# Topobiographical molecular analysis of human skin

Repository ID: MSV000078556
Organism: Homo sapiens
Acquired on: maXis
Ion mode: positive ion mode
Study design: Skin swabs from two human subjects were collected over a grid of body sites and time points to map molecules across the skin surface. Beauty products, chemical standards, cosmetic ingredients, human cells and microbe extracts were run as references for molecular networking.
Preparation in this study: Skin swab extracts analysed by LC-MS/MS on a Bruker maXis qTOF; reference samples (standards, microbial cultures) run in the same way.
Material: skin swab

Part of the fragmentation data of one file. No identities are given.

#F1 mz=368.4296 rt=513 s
107.9635 655
111.1200 687
127.1519 718
129.9862 625
147.1169 625
148.1247 718
161.1314 531
184.8872 500
189.1706 531
204.1978 625
236.9291 718
284.8883 687
285.8253 718
321.2768 655
324.8287 593
366.1419 999

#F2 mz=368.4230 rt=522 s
107.9646 90
109.1015 61
135.0016 56
147.1121 53
149.1349 50
165.1602 90
192.9091 53
227.1747 53
243.2137 53
256.9035 50
284.8148 45
287.1277 50
366.1381 125
368.4257 999

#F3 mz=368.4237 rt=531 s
197.1375 50
215.1800 60
284.2998 35
353.1398 58
366.1438 146
366.3583 60
368.4263 999

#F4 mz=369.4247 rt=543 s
147.1216 150
161.1351 271
162.9142 157
282.9624 157
284.8121 271
301.1093 136
324.3225 221
367.2069 121
369.4271 999

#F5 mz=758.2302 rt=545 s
149.0446 155
168.0567 102
207.0359 110
221.0899 179
225.0379 200
239.0942 249
281.0500 151
285.0106 122
295.1009 114
299.0586 457
300.0673 208
345.9733 135
355.0674 167
359.0307 122
373.9065 102
429.0872 469
430.0864 171
431.0851 130
503.1050 522
504.1089 310
505.1027 265
758.2192 999

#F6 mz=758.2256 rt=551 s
149.0453 172
167.0561 189
221.0810 129
225.0409 132
239.0910 129
265.0232 107
266.9981 205
281.0486 279
295.1026 152
299.0614 549
300.0646 211
326.9633 115
327.9755 121
342.0097 110
355.0701 124
361.0249 127
415.0335 194
429.0915 315
503.1048 450
504.1035 408
505.1047 183
758.2208 999

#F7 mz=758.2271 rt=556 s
147.0646 101
207.0298 113
221.0831 181
225.0448 172
239.0933 138
240.0965 104
266.9992 129
281.0517 245
299.0630 343
300.0577 224
326.9634 101
341.0202 123
355.0679 181
356.0670 113
357.0741 126
359.0289 435
415.0339 267
416.0181 120
416.0417 101
430.0835 104
503.1220 126
758.2222 999

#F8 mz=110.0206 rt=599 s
90.0087 623
97.9543 98
98.0154 232
98.9743 98
99.0117 999
100.0145 402
100.9491 72
102.9515 98
108.0192 98

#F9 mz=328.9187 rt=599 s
128.8722 131
172.8683 89
180.8891 131
189.8761 98
190.8741 119
197.8912 113
200.8759 98
202.8778 89
207.8809 89
224.9020 153
226.8943 131
244.8675 128
246.8611 648
247.8651 147
248.8586 104
264.8718 816
265.8791 82
282.8841 999
283.8827 125
284.8836 95
287.8806 107
307.8670 159
